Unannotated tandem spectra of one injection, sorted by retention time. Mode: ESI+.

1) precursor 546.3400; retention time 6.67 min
high (> 30 %): 184.0729 / 104.1066 / 185.0766
mid (5–30 %): 186.0773 / 546.3452 / 105.1099 / 528.3360

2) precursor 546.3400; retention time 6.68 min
high (> 30 %): 528.2896 / 527.3088 / 184.0132
mid (5–30 %): 185.0188 / 186.0036 / 529.3181
low (≤ 5 %): 526.3459

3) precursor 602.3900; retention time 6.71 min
high (> 30 %): 544.3182
mid (5–30 %): 585.3233 / 542.3415
low (≤ 5 %): 584.2774 / 543.5073

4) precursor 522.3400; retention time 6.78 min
high (> 30 %): 504.2956 / 184.0107 / 503.3069
mid (5–30 %): 185.0308 / 186.0051

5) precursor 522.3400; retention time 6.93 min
high (> 30 %): 504.3294
mid (5–30 %): 184.0396 / 461.1937 / 503.5179 / 185.0788 / 186.0241
low (≤ 5 %): 502.3214

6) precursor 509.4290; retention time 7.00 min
high (> 30 %): 491.2440 / 356.2085 / 183.9791 / 490.2342 / 385.1951
mid (5–30 %): 478.3140 / 154.0420 / 146.8889 / 185.0055 / 363.1905

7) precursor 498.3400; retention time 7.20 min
high (> 30 %): 184.0728 / 185.0764 / 186.0771

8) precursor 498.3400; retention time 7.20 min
high (> 30 %): 184.0118 / 480.3240 / 185.0680 / 479.3471
mid (5–30 %): 186.0543

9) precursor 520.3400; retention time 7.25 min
high (> 30 %): 502.3088 / 184.0405
mid (5–30 %): 461.2297 / 460.2397

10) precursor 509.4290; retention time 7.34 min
high (> 30 %): 356.2122
mid (5–30 %): 154.0397 / 478.3447 / 491.2978 / 184.0039

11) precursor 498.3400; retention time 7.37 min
high (> 30 %): 184.0728 / 104.1066 / 185.0764
mid (5–30 %): 186.0772 / 498.3444 / 105.1098 / 480.3343
low (≤ 5 %): 479.3317

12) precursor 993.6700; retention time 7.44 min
high (> 30 %): 497.3208 / 496.3430 / 498.3212
mid (5–30 %): 600.4374 / 601.4073 / 479.3195 / 599.4061 / 478.3240 / 480.3406 / 511.3555
low (≤ 5 %): 510.3395 / 512.3297

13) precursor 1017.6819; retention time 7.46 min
high (> 30 %): 184.0730
mid (5–30 %): 496.3388 / 104.1067 / 522.3543
low (≤ 5 %): 478.3282

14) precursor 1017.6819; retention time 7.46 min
high (> 30 %): 522.2534 / 496.2731 / 625.3680
mid (5–30 %): 478.2874 / 504.2893 / 510.2815 / 679.3719 / 536.3848

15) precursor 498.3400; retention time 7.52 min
high (> 30 %): 184.0728 / 104.1066 / 185.0765
mid (5–30 %): 498.3449 / 186.0772 / 105.1099 / 480.3343

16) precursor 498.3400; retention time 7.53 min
high (> 30 %): 479.3132 / 480.3056 / 184.0489
mid (5–30 %): 185.0342 / 104.0296 / 186.0618
low (≤ 5 %): 105.0530 / 478.4611

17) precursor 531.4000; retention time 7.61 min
high (> 30 %): 184.0729 / 531.4032 / 104.1066 / 185.0764
mid (5–30 %): 186.0773 / 513.3933 / 105.1099

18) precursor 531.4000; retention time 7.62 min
high (> 30 %): 513.3552 / 512.3691 / 184.0121
mid (5–30 %): 185.0273 / 186.0212 / 511.5348

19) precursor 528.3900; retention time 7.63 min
high (> 30 %): 511.3628
mid (5–30 %): 184.0340 / 510.3540

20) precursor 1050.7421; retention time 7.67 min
high (> 30 %): 184.0729 / 104.1066 / 529.3986 / 522.3543
mid (5–30 %): 511.3881 / 504.3439

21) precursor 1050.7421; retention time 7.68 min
high (> 30 %): 529.3850 / 522.3241
mid (5–30 %): 625.4120 / 632.4731 / 511.3469 / 504.3325 / 543.3618 / 536.3621
low (≤ 5 %): 528.4476

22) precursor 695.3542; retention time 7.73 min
high (> 30 %): 637.4792
mid (5–30 %): 677.5759 / 184.1103 / 185.1360 / 663.4684 / 421.4191 / 665.4543 / 592.1167 / 594.5190 / 235.0646 / 544.4497 / 451.1157 / 579.9396 / 549.3555

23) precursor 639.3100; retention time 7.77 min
high (> 30 %): 583.2476
mid (5–30 %): 527.1846 / 582.2450 / 639.3105 / 526.1820 / 394.0887 / 395.0902
low (≤ 5 %): 393.0862

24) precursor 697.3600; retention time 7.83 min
high (> 30 %): 637.2632
mid (5–30 %): 638.3416 / 639.3086

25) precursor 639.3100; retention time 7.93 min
high (> 30 %): 583.2478
mid (5–30 %): 527.1851 / 582.2454 / 639.3110 / 526.1822 / 394.0891 / 395.0906

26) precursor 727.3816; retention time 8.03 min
high (> 30 %): 669.3301 / 613.2674 / 369.1819
mid (5–30 %): 557.2036 / 727.3850
low (≤ 5 %): 655.3030

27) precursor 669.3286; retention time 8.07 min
high (> 30 %): 613.2683 / 369.1821 / 557.2054 / 669.3311
mid (5–30 %): 313.1196 / 181.0259 / 283.1090 / 245.0934

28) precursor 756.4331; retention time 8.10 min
high (> 30 %): 669.3313 / 613.2681 / 369.1822
mid (5–30 %): 557.2047 / 313.1190

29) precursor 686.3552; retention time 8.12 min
high (> 30 %): 184.0728 / 468.1407 / 386.2098 / 255.2308 / 503.3286 / 523.6168 / 219.1931
mid (5–30 %): 190.9761 / 262.8409 / 108.0749

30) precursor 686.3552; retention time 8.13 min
high (> 30 %): 669.4377
mid (5–30 %): 627.2043 / 468.1043 / 668.4101

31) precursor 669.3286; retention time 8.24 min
high (> 30 %): 613.2674 / 369.1816 / 557.2045 / 669.3289
mid (5–30 %): 313.1194 / 181.0257 / 283.1087 / 245.0930

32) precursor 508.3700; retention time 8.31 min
high (> 30 %): 104.0254
mid (5–30 %): 184.0051 / 490.4038
low (≤ 5 %): 449.3149

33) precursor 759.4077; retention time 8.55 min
high (> 30 %): 401.2078
mid (5–30 %): 184.0730 / 245.0929 / 701.3546 / 283.2624 / 241.0624 / 164.9202 / 284.2648 / 677.4010 / 639.4614
low (≤ 5 %): 189.0305

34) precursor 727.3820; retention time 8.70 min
high (> 30 %): 669.3646 / 667.4798 / 639.3398
mid (5–30 %): 640.3477 / 695.0451 / 709.3401 / 641.5299 / 546.6762 / 710.2765 / 567.3790 / 668.2607 / 628.8463 / 385.1644 / 432.2426

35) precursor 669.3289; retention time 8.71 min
high (> 30 %): 369.1820 / 613.2680 / 557.2051 / 669.3304 / 313.1195
mid (5–30 %): 181.0258 / 283.1089 / 245.0934

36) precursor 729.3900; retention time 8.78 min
high (> 30 %): 671.3842 / 670.3340
mid (5–30 %): 711.3197 / 669.5303 / 644.3432

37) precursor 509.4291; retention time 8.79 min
high (> 30 %): 356.1772 / 154.0073
mid (5–30 %): 478.2769 / 491.2496

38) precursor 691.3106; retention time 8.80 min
high (> 30 %): 691.3112
mid (5–30 %): 184.0730
low (≤ 5 %): 185.0767

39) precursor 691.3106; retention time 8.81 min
high (> 30 %): 691.3118
mid (5–30 %): 183.9724
low (≤ 5 %): 674.4323 / 673.4381 / 633.2010 / 631.4008 / 327.1587 / 593.5306 / 592.6100 / 546.3320 / 655.4756 / 571.4445 / 606.5026 / 672.5089

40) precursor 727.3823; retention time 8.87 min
high (> 30 %): 669.3366 / 668.2794
mid (5–30 %): 709.3931 / 327.2490 / 710.3347 / 645.1678 / 629.3055 / 637.3752 / 691.2399 / 547.4135 / 667.2625 / 546.4553 / 624.2672 / 311.2215

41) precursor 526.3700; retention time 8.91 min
high (> 30 %): 184.0729 / 104.1066 / 185.0765
mid (5–30 %): 526.3762 / 186.0773 / 105.1098 / 508.3657

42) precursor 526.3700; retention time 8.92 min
high (> 30 %): 507.3979 / 508.3423 / 184.0293
mid (5–30 %): 185.0571

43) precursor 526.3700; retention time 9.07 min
high (> 30 %): 184.0729 / 104.1066 / 185.0765 / 526.3760
mid (5–30 %): 186.0772 / 105.1099 / 508.3654

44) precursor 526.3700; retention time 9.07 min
high (> 30 %): 508.3716 / 507.3975 / 184.0396
mid (5–30 %): 185.0403 / 186.0345

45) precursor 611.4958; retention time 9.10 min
high (> 30 %): 418.2996 / 558.3099 / 593.7200
mid (5–30 %): 594.4028 / 417.3763 / 435.3534 / 546.3877 / 555.2012 / 579.3381 / 576.4802 / 355.0238 / 592.4414 / 356.0759 / 564.8146

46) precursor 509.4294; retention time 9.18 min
high (> 30 %): 356.2522 / 478.3366 / 154.0526
mid (5–30 %): 491.1979
low (≤ 5 %): 449.2096

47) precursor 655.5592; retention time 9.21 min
high (> 30 %): 375.1816 / 373.1665
mid (5–30 %): 336.1869 / 564.9019 / 597.4064 / 633.9736 / 507.3979 / 92.0342 / 358.0470 / 146.9532 / 278.0791 / 179.1577

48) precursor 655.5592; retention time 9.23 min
high (> 30 %): 375.1567 / 595.2001 / 597.4499 / 444.4075 / 373.2502 / 637.4882 / 620.3568 / 524.4830
mid (5–30 %): 623.5301 / 638.3329 / 579.4728 / 618.2338 / 594.2004 / 619.3039

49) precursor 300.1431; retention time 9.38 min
high (> 30 %): 283.2023 / 282.2631 / 264.2415
mid (5–30 %): 201.1459 / 281.3305 / 255.1727 / 254.1895 / 92.9683 / 149.1353 / 258.8064 / 111.1266 / 239.9392 / 238.0942 / 203.2599

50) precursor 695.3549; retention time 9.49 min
high (> 30 %): 637.1972 / 677.4421 / 635.2859
mid (5–30 %): 610.2714 / 453.1531 / 575.1780 / 676.4541 / 184.0036 / 639.5016 / 621.1765 / 457.2091 / 579.2559 / 399.0996 / 612.4300

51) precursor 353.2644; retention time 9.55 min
high (> 30 %): 353.2677 / 335.2400
mid (5–30 %): 279.2391 / 336.1020 / 221.2296 / 172.1027 / 173.1805 / 219.0833 / 220.2582 / 174.1072 / 237.2760 / 317.2911 / 315.0300 / 281.2897

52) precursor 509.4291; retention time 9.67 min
high (> 30 %): 356.2424
mid (5–30 %): 478.3387 / 154.0500 / 491.3542 / 240.0351 / 180.9976
low (≤ 5 %): 123.1046 / 449.2842

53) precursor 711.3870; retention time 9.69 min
high (> 30 %): 369.1818
mid (5–30 %): 447.1699 / 651.3849 / 621.3082 / 613.4153 / 164.9209
low (≤ 5 %): 461.8005 / 266.2325 / 599.6819 / 162.0508 / 93.0682 / 162.1427

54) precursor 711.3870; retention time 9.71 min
high (> 30 %): 653.1777
mid (5–30 %): 369.0606 / 651.6067
low (≤ 5 %): 447.1624

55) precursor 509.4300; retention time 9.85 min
high (> 30 %): 356.2750
mid (5–30 %): 478.3515 / 154.0764 / 357.2652
low (≤ 5 %): 491.3465 / 449.5118

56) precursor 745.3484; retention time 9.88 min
high (> 30 %): 687.2905 / 686.5278 / 727.4081 / 685.4648
mid (5–30 %): 728.4966 / 184.0739 / 660.3451 / 663.3615 / 664.0579 / 625.5114 / 708.7618
low (≤ 5 %): 688.4539

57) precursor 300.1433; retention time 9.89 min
high (> 30 %): 240.1947 / 283.2629 / 241.0815 / 246.1718 / 255.2762
mid (5–30 %): 145.0299 / 151.0943 / 283.8845 / 259.8916 / 142.1660 / 237.2138 / 244.1787 / 259.1107 / 201.0546

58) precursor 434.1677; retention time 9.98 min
high (> 30 %): 385.0821 / 237.0722
mid (5–30 %): 416.8970

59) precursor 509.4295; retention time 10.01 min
high (> 30 %): 356.1716 / 478.2794
mid (5–30 %): 154.0505 / 491.2350 / 449.2852

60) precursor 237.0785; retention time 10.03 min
high (> 30 %): 219.1067 / 103.9819
mid (5–30 %): 180.2290 / 105.0847 / 205.1598 / 181.0628 / 137.0508 / 123.1090 / 140.1155 / 177.0716 / 201.0338 / 170.9989 / 178.1000 / 121.9314

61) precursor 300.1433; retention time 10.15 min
high (> 30 %): 282.2809 / 258.2675
mid (5–30 %): 243.0721 / 279.3469 / 132.0160 / 99.1040 / 226.2698 / 285.0377 / 241.1977 / 96.1153 / 258.9581 / 244.2147 / 215.1946 / 239.0162

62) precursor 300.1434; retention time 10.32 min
high (> 30 %): 283.1701 / 282.1177 / 241.9610
mid (5–30 %): 226.1664 / 268.1537 / 113.9883 / 254.1951 / 265.0635 / 264.0617 / 241.0197 / 198.0205 / 258.1974 / 194.1516 / 100.1102

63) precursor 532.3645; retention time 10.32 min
high (> 30 %): 378.2591 / 513.4310 / 154.1586 / 473.3006 / 305.2490 / 514.4330 / 492.8154 / 419.3245 / 476.7162

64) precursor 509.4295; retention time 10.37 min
high (> 30 %): 356.1942 / 154.0116
mid (5–30 %): 478.3109 / 491.3068

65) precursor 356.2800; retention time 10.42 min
high (> 30 %): 123.0359 / 140.0724
mid (5–30 %): 199.1724 / 81.0719 / 339.2374 / 281.1679 / 338.3239 / 325.1263 / 308.1960 / 111.0342
low (≤ 5 %): 299.2996 / 333.1854

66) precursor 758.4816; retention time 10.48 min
high (> 30 %): 184.0728 / 575.4269
mid (5–30 %): 699.9145 / 699.4185 / 758.4899 / 164.9200 / 283.2631 / 505.2326
low (≤ 5 %): 93.9508 / 210.9793 / 244.8351 / 707.7878 / 462.1581 / 445.8219

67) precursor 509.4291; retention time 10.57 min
high (> 30 %): 356.2077
mid (5–30 %): 154.0734 / 478.4030 / 491.3586
low (≤ 5 %): 477.3251

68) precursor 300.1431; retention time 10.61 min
high (> 30 %): 283.3214 / 240.2190
mid (5–30 %): 155.1617 / 264.1927 / 254.1909 / 200.1490 / 164.9480 / 215.1816 / 222.9603 / 188.1075 / 85.1181 / 69.0963

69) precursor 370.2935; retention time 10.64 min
high (> 30 %): 370.2966 / 122.9885 / 154.0853 / 199.0298
mid (5–30 %): 311.3178 / 81.0797 / 339.2130 / 217.1310 / 98.1206
low (≤ 5 %): 204.2510 / 135.1064

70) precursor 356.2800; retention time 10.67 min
high (> 30 %): 123.1144 / 140.1328
mid (5–30 %): 338.2667 / 339.1471 / 297.2759 / 298.9518 / 81.0931 / 185.1215 / 296.2505 / 199.2176 / 325.2633 / 154.0260 / 268.2832
low (≤ 5 %): 300.2356

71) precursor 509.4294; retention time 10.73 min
high (> 30 %): 356.2197
mid (5–30 %): 154.0640 / 478.4005 / 491.3258

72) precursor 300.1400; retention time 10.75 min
high (> 30 %): 283.2385 / 282.3408 / 114.1358 / 181.1086 / 271.1853 / 254.9846
mid (5–30 %): 272.1926 / 259.0378 / 254.2003 / 186.2354 / 230.8986 / 86.0639 / 178.2156 / 198.0837

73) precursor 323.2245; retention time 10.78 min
high (> 30 %): 305.2396 / 306.2439
mid (5–30 %): 223.1725 / 293.0782 / 265.1753 / 266.1610 / 225.2469 / 185.1385 / 182.1836 / 263.0165 / 168.0883 / 287.3114 / 183.1834 / 125.1686

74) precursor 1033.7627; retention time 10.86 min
high (> 30 %): 997.6838 / 975.4736
mid (5–30 %): 951.4984 / 685.4292 / 949.2042 / 998.7501 / 1015.7728 / 917.2272 / 948.0860 / 974.4592
low (≤ 5 %): 930.9841 / 952.4100 / 761.2587 / 721.4493

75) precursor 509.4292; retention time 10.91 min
high (> 30 %): 356.2477
mid (5–30 %): 154.0891 / 478.2947

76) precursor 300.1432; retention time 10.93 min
high (> 30 %): 283.2633 / 214.9298 / 193.0167 / 106.0896 / 256.2491
mid (5–30 %): 239.1913 / 200.0341 / 132.0875 / 265.7621 / 264.2292 / 109.0649

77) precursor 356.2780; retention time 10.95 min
high (> 30 %): 123.0851 / 140.0652 / 356.2782
mid (5–30 %): 153.9849 / 185.0943 / 311.2987 / 81.0834 / 272.2413 / 199.0939 / 267.2587 / 297.9279 / 156.1584 / 297.2285
low (≤ 5 %): 300.2371

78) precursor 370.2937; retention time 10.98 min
high (> 30 %): 370.2890 / 123.0315 / 154.0653
mid (5–30 %): 199.2155 / 311.3632 / 339.2119 / 217.1445 / 81.0385 / 95.0634 / 98.0874
low (≤ 5 %): 203.1959 / 229.2076 / 233.2045

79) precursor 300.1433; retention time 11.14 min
high (> 30 %): 283.1440 / 282.0721 / 184.1114
mid (5–30 %): 240.9935 / 265.2725 / 147.1070 / 128.9961 / 107.0550 / 160.1217 / 241.9058 / 107.9971 / 199.0144 / 224.1685 / 244.2025

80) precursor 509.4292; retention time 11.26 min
high (> 30 %): 356.2923 / 154.0941
mid (5–30 %): 478.3666 / 491.4545 / 357.2787
low (≤ 5 %): 123.1223

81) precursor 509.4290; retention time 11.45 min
high (> 30 %): 356.2222
mid (5–30 %): 154.0474 / 478.3155
low (≤ 5 %): 491.1514

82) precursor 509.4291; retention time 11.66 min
high (> 30 %): 356.2271
mid (5–30 %): 154.0605 / 478.3571 / 357.3138 / 491.4129

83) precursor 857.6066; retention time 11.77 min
high (> 30 %): 797.4453 / 801.4177 / 799.4464
mid (5–30 %): 821.2730 / 741.3729 / 683.5016 / 840.6392 / 822.4550 / 717.5021 / 772.2216 / 771.2611 / 736.8008 / 429.2299 / 775.5558

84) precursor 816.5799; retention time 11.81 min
high (> 30 %): 799.4704 / 541.2853 / 327.1920 / 557.2193 / 669.2491
mid (5–30 %): 798.8063 / 687.2924 / 429.1578 / 651.2649 / 559.3068

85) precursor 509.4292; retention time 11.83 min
high (> 30 %): 453.0272 / 356.1942
mid (5–30 %): 154.0499 / 478.3219 / 460.0647 / 222.9504 / 454.0174 / 279.0994 / 396.9812
low (≤ 5 %): 123.0414 / 491.4079

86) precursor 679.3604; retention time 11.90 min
high (> 30 %): 621.3341 / 662.4828 / 619.3832
mid (5–30 %): 661.4818 / 620.2863 / 166.0294 / 259.0490 / 596.9340
low (≤ 5 %): 543.8760 / 605.3398

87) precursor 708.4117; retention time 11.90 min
high (> 30 %): 621.3093
mid (5–30 %): 509.1837 / 184.0729 / 565.2458 / 335.1767 / 279.1133 / 433.1507 / 271.2038 / 453.1170
low (≤ 5 %): 626.4273 / 623.4015

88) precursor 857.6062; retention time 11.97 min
high (> 30 %): 772.5729 / 799.2518 / 741.3224 / 797.3036 / 775.2076 / 839.3849 / 687.6215 / 753.9848
mid (5–30 %): 800.2686 / 625.3390 / 771.3719 / 601.3351 / 825.3867 / 739.8297

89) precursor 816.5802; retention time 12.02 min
high (> 30 %): 799.3127 / 541.2477 / 557.1496 / 327.1440
mid (5–30 %): 669.2859 / 687.2242 / 651.2591 / 559.2651 / 429.1597

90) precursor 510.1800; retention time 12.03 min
high (> 30 %): 461.1131 / 356.3280
mid (5–30 %): 154.1241 / 478.4381 / 237.0553 / 357.3250 / 239.0861 / 454.1619 / 453.1197 / 238.0544 / 479.4537

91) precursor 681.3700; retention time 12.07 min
high (> 30 %): 623.4467 / 621.4940 / 518.6601 / 607.3184
mid (5–30 %): 599.1202 / 500.5299 / 561.5276 / 618.3503 / 596.4442 / 622.3523 / 645.3769 / 263.3223 / 663.5604 / 565.7506

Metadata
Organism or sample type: Homo sapiens
Instrument: LTQ Velos ETD
Preparation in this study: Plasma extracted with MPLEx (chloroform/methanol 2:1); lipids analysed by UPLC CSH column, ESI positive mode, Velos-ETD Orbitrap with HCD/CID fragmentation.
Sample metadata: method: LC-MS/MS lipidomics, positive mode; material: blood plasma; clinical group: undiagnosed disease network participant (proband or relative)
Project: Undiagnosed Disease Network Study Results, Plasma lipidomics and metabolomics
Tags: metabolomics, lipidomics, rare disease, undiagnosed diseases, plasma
